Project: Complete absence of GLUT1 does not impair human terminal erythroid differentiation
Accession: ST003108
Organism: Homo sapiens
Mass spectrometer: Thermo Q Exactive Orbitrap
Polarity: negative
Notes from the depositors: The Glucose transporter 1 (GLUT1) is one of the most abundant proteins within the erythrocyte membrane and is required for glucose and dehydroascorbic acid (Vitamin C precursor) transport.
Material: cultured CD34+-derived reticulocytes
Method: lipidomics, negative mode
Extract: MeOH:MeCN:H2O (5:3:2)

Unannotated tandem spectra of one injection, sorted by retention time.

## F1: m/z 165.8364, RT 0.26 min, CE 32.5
51.0242	3
96.9681	5
100.0870	4
108.0933	4
153.9801	3
165.8363	100

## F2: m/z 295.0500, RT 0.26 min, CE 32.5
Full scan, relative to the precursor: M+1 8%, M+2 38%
92.9265	5
94.9236	16
237.0909	100
295.0497	11

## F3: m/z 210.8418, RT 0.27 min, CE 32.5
92.9265	100
94.9235	99

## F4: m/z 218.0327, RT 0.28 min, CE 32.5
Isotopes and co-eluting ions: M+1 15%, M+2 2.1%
58.9940	6
59.0124	8
71.0125	11
71.0489	10
88.0389	100
92.0995	11
146.0809	55

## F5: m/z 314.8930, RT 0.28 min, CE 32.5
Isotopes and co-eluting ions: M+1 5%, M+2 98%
92.9265	100
116.9711	6
150.8851	5

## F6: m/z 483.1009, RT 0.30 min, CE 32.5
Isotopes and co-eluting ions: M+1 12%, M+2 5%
94.9235	5
237.0910	100
319.0941	9

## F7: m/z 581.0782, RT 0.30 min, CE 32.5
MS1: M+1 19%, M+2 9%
59.0124	6
92.0972	5
92.1022	8
92.9262	6
94.9235	23
96.9207	10
116.9710	7
141.0158	11
237.0913	100
319.0928	16
340.8519	5
422.7506	4

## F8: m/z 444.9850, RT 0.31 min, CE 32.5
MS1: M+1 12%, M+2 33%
59.0123	7
116.9711	100
141.0156	15

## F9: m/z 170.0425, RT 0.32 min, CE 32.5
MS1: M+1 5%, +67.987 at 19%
59.0123	6
88.0389	100

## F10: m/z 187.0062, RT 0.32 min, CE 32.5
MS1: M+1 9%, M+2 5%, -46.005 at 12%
79.9558	32
80.9637	6
107.0488	100
187.0061	79

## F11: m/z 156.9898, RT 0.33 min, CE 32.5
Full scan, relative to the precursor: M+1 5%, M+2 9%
59.0123	100
78.9575	4
96.9681	13

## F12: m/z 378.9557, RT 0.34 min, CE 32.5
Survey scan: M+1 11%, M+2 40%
59.0123	8
92.1007	4
92.9266	6
116.9711	100
141.0158	11
237.0910	7
